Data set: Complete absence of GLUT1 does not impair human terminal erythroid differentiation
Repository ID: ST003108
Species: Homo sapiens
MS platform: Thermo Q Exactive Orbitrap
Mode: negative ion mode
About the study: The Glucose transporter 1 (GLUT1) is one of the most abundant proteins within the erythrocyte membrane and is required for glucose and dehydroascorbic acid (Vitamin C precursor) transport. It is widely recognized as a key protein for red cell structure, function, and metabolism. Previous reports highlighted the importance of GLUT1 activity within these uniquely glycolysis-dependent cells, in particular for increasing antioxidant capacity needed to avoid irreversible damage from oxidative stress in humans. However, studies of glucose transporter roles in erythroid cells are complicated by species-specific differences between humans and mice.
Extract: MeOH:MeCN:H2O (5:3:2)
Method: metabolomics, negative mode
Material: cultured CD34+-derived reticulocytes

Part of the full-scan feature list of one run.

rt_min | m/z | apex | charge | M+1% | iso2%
0.61 | 208.8445 | 2.3e6 | - | - | -
0.61 | 272.7949 | 2.0e6 | - | - | -
0.61 | 326.7594 | 1.5e6 | - | - | -
0.61 | 284.7747 | 1.5e6 | - | - | -
0.61 | 154.8795 | 1.4e6 | - | - | -
0.61 | 212.8386 | 1.4e6 | - | - | -
0.61 | 328.7564 | 1.2e6 | - | - | -
0.61 | 286.7718 | 1.2e6 | - | - | -
0.61 | 444.6736 | 1.1e6 | - | - | -
0.61 | 108.9004 | 1.1e6 | - | - | -
0.61 | 282.7776 | 9.3e5 | - | - | -
0.61 | 110.8974 | 6.6e5 | - | - | -
0.61 | 516.6089 | 5.8e5 | - | - | -
0.61 | 330.7535 | 5.7e5 | - | - | -
0.61 | 234.8683 | 5.3e5 | - | - | -
0.61 | 342.7333 | 4.3e5 | - | - | -
0.61 | 236.8654 | 3.9e5 | - | - | -
0.61 | 388.7122 | 3.5e5 | - | - | -
0.61 | 288.7691 | 3.5e5 | - | - | -
0.61 | 226.8156 | 3.4e5 | - | - | -
0.61 | 145.0605 | 2.6e5 | - | - | -
0.61 | 224.8187 | 2.1e5 | - | - | -
0.61 | 119.9455 | 2.1e5 | - | - | -
0.61 | 121.9426 | 1.3e5 | - | - | -
0.61 | 166.8594 | 1.1e5 | - | - | -
0.61 | 215.0321 | 1.8e7 | 1 | 6 | 32
0.61 | 102.9553 | 3.4e6 | - | - | -
0.61 | 104.9523 | 1.3e6 | - | - | -
0.61 | 278.8295 | 9.7e5 | - | - | -
0.61 | 328.0584 | 7.5e5 | - | - | -
0.61 | 292.8453 | 6.7e5 | - | - | -
0.61 | 167.0199 | 6.3e5 | - | - | -
0.61 | 220.8705 | 5.4e5 | - | - | -
0.61 | 218.8734 | 5.3e5 | - | - | -
0.61 | 232.8893 | 4.9e5 | - | - | -
0.61 | 316.8896 | 4.9e5 | - | - | -
0.61 | 146.9817 | 4.9e5 | - | - | -
0.61 | 160.9143 | 4.8e5 | - | - | -
0.61 | 300.8769 | 4.7e5 | - | - | -
0.61 | 302.8741 | 4.6e5 | - | - | -
